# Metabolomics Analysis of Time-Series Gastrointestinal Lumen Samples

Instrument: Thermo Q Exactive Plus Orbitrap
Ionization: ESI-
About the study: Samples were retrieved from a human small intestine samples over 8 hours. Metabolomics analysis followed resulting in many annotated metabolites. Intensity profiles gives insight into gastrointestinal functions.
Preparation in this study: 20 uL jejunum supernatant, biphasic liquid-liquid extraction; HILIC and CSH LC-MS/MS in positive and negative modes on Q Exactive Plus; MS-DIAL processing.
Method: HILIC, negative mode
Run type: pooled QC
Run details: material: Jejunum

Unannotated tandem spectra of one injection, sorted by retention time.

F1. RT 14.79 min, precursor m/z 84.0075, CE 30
58.9994 87
54.1217 100
52.9858 89

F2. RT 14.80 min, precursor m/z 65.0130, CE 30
65.0130 100
52.9072 1

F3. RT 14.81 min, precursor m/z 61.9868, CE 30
61.9868 100

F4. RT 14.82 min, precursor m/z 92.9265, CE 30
92.9265 100
72.8260 5
69.1387 5
52.0791 5

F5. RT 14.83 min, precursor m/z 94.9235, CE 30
94.9235 100
76.9686 16

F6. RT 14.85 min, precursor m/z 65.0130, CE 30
65.0129 100
55.0753 1
53.9854 1

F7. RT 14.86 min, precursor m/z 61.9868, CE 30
61.9868 100

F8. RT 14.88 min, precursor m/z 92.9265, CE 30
92.9265 100
77.5961 5
72.1345 5
53.7301 5

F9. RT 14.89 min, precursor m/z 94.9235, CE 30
94.9235 100
76.9684 19
68.0913 8

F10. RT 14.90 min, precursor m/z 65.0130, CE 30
65.0130 100
64.0050 2

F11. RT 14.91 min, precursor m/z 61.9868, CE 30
61.9868 100

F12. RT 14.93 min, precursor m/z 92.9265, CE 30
92.9265 100
77.1954 4

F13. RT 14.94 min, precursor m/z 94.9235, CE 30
94.9235 100
86.0634 9
76.9686 32

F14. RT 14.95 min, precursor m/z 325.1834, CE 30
325.1832 100
304.2123 1
183.0108 2
95.9721 1
63.9554 1

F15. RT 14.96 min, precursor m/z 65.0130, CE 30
65.0129 100
64.0053 1

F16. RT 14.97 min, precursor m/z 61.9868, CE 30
61.9868 100

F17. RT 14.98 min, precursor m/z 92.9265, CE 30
92.9264 100
84.1622 5
73.5100 5

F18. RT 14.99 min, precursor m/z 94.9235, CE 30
94.9235 100
76.9687 14
67.0289 7

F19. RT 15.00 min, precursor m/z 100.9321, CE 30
100.9320 100
97.0034 1
96.9695 1
